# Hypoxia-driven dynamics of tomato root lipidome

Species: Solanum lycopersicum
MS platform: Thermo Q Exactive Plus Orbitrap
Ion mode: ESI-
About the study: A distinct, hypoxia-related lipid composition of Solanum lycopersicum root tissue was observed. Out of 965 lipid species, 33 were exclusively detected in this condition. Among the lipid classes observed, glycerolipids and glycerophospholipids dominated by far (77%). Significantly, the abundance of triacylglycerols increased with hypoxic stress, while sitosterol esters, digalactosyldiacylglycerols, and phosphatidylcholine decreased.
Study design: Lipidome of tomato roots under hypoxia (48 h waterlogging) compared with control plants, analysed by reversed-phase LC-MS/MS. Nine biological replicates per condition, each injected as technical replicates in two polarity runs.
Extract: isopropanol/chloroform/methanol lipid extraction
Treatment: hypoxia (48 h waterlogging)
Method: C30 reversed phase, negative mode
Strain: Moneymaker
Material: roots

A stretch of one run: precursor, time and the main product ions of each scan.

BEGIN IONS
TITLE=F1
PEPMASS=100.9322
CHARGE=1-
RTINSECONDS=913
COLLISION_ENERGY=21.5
76.0009 2
100.9320 100
END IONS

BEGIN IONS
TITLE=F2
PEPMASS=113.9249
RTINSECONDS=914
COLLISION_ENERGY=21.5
59.0487 4
68.9942 100
69.9976 83
113.9249 37
END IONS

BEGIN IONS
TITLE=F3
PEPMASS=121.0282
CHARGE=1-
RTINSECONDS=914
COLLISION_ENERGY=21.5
55.2871 4
70.7373 24
74.4424 4
121.0282 100
END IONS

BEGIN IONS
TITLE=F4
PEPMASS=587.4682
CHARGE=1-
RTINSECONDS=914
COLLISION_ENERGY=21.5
66.9182 2
89.0877 3
207.9085 3
220.2642 3
440.9967 3
587.4678 100
END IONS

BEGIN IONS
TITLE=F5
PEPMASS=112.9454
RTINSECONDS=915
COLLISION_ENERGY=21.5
68.9943 100
END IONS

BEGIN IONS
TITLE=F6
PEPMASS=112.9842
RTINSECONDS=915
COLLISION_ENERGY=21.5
68.9942 100
112.9842 11
END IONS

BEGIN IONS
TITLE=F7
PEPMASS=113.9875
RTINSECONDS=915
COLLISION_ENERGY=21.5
68.9101 80
68.9942 100
69.9976 86
113.9875 20
END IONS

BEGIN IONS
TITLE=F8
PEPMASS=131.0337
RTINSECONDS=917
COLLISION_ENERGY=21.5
85.0644 42
87.0436 86
99.9243 40
113.9250 100
131.0336 48
END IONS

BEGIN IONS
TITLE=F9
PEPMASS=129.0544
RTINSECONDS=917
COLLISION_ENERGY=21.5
55.3909 19
71.1547 100
71.1586 39
79.2658 20
84.4117 19
84.9833 28
85.0278 42
END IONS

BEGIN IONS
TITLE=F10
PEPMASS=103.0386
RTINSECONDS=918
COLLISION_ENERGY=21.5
57.0331 100
59.0487 15
103.0386 32
END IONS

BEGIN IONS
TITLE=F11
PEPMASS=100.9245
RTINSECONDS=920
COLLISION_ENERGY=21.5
99.9244 38
100.9025 3
100.9246 51
100.9321 100
END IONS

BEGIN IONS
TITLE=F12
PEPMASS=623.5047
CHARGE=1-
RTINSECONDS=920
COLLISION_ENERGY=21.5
205.1593 2
579.5159 1
623.5046 100
END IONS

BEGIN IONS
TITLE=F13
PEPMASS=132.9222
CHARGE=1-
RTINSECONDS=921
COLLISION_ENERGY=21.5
100.9322 5
115.9193 100
116.9195 5
132.9221 24
END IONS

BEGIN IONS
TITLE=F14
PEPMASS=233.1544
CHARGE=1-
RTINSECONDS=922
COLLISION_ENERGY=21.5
80.9579 1
187.0620 1
188.9429 1
233.1544 100
END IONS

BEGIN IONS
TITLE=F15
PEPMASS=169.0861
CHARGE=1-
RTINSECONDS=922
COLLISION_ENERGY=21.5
51.7383 6
70.5685 47
71.0484 9
75.4733 6
99.5215 6
125.0959 100
169.0860 45
END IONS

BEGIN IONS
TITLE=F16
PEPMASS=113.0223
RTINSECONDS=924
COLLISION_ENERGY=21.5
68.9942 100
END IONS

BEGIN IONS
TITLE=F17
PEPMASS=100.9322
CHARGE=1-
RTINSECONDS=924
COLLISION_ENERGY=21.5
99.9243 35
100.9024 2
100.9245 45
100.9321 100
END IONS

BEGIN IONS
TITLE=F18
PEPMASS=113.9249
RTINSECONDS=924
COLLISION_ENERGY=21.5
68.9942 100
69.9976 87
97.9298 9
113.9248 72
END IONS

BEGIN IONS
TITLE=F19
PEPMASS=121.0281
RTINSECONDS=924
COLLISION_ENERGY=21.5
60.7930 4
64.0358 3
69.1424 47
69.1467 35
69.7043 4
79.5712 4
79.9780 3
97.2674 7
116.6960 3
121.0282 100
END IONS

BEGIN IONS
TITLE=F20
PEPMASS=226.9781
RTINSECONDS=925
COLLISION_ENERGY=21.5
68.9940 5
112.9842 100
END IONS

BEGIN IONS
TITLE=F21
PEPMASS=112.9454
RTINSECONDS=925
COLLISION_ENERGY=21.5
68.9942 100
END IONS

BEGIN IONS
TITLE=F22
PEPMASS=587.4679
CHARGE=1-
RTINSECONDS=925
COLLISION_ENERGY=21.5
63.0652 2
169.0104 2
543.4771 3
587.4675 100
END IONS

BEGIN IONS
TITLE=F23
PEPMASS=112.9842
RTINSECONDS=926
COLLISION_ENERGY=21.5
68.9942 100
112.9842 11
END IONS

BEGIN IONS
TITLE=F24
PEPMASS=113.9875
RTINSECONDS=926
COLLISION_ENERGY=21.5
59.0486 4
68.9942 100
69.9976 98
97.9299 6
113.9874 25
END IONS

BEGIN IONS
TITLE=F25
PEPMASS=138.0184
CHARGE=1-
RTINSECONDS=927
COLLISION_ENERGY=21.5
77.1011 4
107.9438 4
108.0200 7
138.0184 100
END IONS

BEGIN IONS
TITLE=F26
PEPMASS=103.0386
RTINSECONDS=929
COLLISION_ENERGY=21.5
57.0331 100
89.1156 12
100.9244 26
103.0385 20
END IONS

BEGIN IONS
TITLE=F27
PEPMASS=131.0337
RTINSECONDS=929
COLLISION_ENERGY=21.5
61.0271 12
87.0437 47
88.9560 12
99.9241 35
113.9249 100
131.0335 31
END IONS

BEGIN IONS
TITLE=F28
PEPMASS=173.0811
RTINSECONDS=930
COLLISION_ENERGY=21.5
59.0121 8
75.9331 7
99.9242 19
111.0803 52
115.9189 14
116.9272 23
129.8782 12
173.0809 100
END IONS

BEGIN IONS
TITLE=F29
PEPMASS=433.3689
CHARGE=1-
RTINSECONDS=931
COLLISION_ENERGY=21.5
389.3793 7
433.3688 100
END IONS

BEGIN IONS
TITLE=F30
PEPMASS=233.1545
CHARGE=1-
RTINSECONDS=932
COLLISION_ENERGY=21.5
52.0311 1
145.9235 1
185.1641 1
188.9421 2
233.1544 100
END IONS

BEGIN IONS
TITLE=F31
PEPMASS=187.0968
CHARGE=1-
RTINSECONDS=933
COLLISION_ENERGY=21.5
99.9241 5
110.8988 4
113.9247 6
115.9193 4
125.0958 47
142.8970 12
143.8978 15
158.8918 16
159.8929 22
187.0968 100
END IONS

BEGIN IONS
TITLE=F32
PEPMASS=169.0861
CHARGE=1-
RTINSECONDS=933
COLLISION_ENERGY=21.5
51.0478 8
56.0654 8
71.0486 14
125.0596 11
125.0959 100
169.0864 48
END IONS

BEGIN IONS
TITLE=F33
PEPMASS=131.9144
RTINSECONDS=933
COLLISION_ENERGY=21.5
99.9240 13
100.9326 6
115.9193 100
END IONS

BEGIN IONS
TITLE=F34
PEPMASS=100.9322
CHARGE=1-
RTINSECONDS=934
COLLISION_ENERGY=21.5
69.9662 13
100.9321 100
END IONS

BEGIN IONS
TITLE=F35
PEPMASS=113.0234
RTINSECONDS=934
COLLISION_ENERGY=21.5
68.9942 100
END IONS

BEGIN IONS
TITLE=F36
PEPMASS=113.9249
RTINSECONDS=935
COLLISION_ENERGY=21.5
68.9942 100
69.9976 99
97.9298 7
113.9249 63
END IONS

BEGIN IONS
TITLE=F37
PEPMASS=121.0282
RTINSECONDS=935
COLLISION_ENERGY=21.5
71.0082 22
72.0897 4
121.0282 100
END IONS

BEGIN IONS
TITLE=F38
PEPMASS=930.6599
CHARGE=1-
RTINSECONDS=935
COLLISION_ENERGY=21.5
255.2329 17
277.2175 58
712.4929 100
END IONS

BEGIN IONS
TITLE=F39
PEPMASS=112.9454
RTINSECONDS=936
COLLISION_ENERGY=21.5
68.9942 100
END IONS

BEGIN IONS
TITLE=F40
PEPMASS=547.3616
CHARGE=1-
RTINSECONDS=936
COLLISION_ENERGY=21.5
68.9942 9
71.1574 13
112.9841 100
END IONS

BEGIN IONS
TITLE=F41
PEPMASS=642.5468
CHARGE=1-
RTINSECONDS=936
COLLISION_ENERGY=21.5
81.8962 1
227.8512 1
248.1955 1
302.9938 1
374.1013 1
402.3500 1
505.9021 1
598.5567 3
624.7980 1
642.5470 100
END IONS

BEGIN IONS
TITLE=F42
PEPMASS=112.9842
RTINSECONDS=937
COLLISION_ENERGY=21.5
68.9942 100
112.9842 10
END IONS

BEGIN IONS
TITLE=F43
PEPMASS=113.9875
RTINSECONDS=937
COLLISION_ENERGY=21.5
68.9942 100
69.9976 100
97.9298 6
113.9877 20
END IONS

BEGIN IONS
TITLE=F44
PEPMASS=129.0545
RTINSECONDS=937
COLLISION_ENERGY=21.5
85.0280 100
95.9690 64
106.9446 68
129.0548 85
END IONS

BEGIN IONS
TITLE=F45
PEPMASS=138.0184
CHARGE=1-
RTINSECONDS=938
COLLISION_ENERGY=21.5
78.8989 4
108.0202 9
138.0185 100
END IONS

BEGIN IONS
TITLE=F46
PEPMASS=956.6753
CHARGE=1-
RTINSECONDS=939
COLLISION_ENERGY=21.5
82.0589 5
279.2329 78
476.2773 5
738.5083 100
END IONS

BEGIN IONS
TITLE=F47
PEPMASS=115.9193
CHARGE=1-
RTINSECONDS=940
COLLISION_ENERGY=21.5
99.9243 11
115.9194 100
END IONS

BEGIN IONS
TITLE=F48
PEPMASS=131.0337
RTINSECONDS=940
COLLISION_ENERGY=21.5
85.0643 21
87.0437 52
99.9242 66
113.9250 100
131.0336 21
END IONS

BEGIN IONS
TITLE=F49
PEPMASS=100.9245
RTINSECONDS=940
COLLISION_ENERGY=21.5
99.9244 35
100.9246 51
100.9321 100
101.0232 2
END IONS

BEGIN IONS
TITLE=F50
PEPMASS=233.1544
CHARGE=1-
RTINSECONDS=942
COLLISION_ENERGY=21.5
83.0484 2
162.0719 1
188.9429 3
233.1544 100
END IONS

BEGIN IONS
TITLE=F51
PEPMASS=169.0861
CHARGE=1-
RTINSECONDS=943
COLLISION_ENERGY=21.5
71.0487 14
82.1188 7
125.0594 11
125.0958 100
169.0858 32
END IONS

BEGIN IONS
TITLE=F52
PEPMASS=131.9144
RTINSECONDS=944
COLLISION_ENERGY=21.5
99.9244 15
100.9321 7
115.9193 100
END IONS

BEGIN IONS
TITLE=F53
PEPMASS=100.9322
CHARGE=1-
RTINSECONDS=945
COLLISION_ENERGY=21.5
53.8932 1
100.9321 100
END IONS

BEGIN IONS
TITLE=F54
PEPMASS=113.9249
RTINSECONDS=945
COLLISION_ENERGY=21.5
68.9943 100
69.9976 81
70.8815 4
70.8857 8
97.9298 7
113.9249 56
END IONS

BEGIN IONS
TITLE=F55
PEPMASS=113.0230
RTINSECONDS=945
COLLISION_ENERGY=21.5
68.9942 100
END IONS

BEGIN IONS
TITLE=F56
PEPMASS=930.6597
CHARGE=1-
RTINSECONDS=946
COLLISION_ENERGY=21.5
255.2330 15
277.2174 51
452.2781 4
712.4929 100
END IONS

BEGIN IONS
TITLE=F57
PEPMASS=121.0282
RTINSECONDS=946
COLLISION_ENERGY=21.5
53.0901 4
53.7442 3
58.8794 4
70.7743 19
76.9882 4
89.9858 3
121.0282 100
END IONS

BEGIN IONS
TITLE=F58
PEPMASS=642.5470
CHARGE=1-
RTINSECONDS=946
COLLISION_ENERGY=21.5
69.0177 23
69.0220 4
115.1456 1
275.1119 1
411.4973 1
593.6816 1
598.5571 2
642.5468 100
END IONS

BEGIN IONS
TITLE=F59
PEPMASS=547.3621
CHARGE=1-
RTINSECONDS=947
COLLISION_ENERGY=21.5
68.9943 9
70.8884 17
112.9842 100
END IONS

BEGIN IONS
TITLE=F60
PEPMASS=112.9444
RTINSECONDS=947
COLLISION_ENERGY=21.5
68.9942 100
END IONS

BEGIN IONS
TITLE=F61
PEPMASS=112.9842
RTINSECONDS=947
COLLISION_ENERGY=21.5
68.9942 100
112.9842 10
END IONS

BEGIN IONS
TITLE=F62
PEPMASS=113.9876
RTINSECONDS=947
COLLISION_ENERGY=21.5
68.9942 100
69.9976 93
97.9299 8
113.9877 19
END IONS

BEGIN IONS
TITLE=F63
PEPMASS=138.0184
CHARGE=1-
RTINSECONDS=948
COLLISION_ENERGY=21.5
63.8045 4
70.7771 26
73.7158 5
75.7007 5
108.0200 9
138.0185 100
END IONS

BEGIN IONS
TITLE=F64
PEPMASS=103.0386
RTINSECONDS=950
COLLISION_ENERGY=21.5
52.0198 4
57.0331 38
59.0484 7
68.9621 32
68.9663 100
100.9242 10
103.0386 9
END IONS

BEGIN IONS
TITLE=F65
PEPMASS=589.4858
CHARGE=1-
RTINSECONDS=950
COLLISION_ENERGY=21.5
228.8024 1
279.2261 2
354.8098 1
589.4825 100
END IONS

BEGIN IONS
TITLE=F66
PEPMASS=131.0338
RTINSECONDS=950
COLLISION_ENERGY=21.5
65.9735 10
85.0643 13
87.0438 56
99.9242 48
113.9250 100
131.0334 31
END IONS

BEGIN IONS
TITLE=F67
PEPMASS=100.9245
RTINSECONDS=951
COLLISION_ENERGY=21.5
59.8918 2
100.9246 100
END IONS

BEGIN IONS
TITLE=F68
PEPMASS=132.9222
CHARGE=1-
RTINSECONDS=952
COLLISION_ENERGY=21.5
100.9321 6
115.9193 100
132.9222 21
END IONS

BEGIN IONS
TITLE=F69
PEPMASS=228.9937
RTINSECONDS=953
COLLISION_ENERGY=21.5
112.9843 51
182.9875 100
184.8632 18
196.9151 66
END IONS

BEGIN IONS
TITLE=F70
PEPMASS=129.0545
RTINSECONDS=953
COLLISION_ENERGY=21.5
64.0645 29
71.1516 61
71.1554 100
71.1587 37
81.4707 29
85.0279 67
97.6968 30
100.3803 31
121.5040 31
127.4564 30
END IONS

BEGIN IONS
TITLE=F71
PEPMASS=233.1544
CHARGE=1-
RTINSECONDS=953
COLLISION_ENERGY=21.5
83.0490 2
121.9182 1
174.8355 1
188.9413 1
192.8036 1
200.9399 1
201.9390 2
233.1543 100
END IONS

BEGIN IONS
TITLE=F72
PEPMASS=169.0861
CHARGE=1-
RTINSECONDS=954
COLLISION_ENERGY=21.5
71.0485 11
125.0593 8
125.0957 100
159.1438 6
169.0860 40
END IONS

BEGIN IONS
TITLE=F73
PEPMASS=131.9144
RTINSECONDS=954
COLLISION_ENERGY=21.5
99.9243 11
100.9320 5
115.9193 100
END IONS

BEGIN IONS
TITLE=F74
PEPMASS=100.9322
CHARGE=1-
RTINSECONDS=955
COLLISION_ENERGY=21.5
56.9747 1
80.9855 1
100.9321 100
END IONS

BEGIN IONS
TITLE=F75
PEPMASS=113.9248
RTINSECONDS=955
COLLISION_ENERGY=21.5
59.0485 4
68.9942 100
69.9976 96
97.9299 11
113.9248 81
END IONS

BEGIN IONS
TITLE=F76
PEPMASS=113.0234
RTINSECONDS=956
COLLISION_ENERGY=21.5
68.9942 100
END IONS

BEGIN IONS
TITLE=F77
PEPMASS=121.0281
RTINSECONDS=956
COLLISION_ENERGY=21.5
53.2421 3
71.1530 9
71.1569 9
86.0019 3
98.6886 3
121.0281 100
END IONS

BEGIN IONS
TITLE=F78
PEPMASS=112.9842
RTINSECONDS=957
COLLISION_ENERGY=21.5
68.9942 100
112.9842 10
END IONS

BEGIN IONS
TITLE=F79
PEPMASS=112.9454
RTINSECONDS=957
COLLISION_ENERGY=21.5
68.9942 100
END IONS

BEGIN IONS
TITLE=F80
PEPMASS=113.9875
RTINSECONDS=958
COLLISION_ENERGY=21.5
68.9942 100
69.9976 82
97.9298 8
113.9875 23
END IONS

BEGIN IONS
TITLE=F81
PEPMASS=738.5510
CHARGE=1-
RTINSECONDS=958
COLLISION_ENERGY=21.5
68.9943 14
112.9842 100
279.2334 5
END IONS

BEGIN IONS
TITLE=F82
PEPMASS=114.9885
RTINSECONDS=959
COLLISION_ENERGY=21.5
68.9943 53
71.0487 4
97.9298 14
99.9243 100
114.9882 9
END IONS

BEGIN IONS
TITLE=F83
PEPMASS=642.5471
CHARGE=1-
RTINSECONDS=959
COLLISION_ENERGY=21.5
147.0968 5
148.9294 4
250.2135 3
435.0797 4
512.2303 4
524.0898 4
598.5552 5
642.5471 100
END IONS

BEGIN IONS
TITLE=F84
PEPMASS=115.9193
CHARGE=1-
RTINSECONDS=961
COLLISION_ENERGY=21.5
68.9655 10
99.9243 11
115.9193 100
END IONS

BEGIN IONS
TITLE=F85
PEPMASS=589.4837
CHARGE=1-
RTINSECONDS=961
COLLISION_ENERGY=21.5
148.9095 1
158.9738 1
413.1899 1
545.4627 1
589.4837 100
END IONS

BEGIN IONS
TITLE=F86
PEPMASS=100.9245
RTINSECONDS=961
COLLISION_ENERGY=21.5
58.0032 2
100.9245 100
END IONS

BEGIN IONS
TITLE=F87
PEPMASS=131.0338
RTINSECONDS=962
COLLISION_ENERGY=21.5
82.9031 12
85.0644 16
87.0435 62
99.9241 51
113.9248 100
131.0334 15
END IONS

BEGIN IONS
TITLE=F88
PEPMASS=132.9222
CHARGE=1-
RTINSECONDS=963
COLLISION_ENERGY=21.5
100.9322 6
115.9193 100
116.9196 4
132.9221 19
END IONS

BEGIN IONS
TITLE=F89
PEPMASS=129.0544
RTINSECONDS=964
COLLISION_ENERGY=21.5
85.0281 100
91.0443 65
101.9134 73
END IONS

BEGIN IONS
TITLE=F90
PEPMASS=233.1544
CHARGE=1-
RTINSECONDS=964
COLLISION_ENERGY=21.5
146.0415 2
149.8894 1
188.9416 2
233.1543 100
END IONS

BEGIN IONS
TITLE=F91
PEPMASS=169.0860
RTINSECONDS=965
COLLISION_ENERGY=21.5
125.0591 12
125.0957 100
132.0590 10
142.0084 8
169.0858 35
END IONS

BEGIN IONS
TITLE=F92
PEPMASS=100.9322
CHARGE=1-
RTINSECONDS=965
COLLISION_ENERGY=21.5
66.9784 1
100.9321 100
END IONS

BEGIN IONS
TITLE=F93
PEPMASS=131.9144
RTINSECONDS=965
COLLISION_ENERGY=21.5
69.9456 5
69.9498 15
99.9243 12
100.9323 7
115.9193 100
END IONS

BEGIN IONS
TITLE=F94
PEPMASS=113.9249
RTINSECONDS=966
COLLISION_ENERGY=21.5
68.9942 100
69.9676 24
69.9976 95
97.9298 10
113.9249 89
END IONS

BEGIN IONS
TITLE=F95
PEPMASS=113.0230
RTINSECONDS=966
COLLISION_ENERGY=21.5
68.9942 100
END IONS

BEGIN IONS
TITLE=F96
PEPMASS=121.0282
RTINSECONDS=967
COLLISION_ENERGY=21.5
71.1524 3
71.1560 12
94.6183 3
121.0282 100
END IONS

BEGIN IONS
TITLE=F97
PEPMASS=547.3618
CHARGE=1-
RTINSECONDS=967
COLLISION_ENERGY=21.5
68.9942 9
112.9842 100
END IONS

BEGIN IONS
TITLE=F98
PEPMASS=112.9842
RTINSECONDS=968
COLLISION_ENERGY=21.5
68.9942 100
112.9842 10
END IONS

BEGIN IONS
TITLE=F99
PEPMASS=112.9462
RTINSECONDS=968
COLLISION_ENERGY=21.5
68.9942 100
END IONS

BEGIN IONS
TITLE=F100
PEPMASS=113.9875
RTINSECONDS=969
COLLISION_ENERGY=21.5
68.9942 100
69.9976 91
97.9299 13
113.9875 22
END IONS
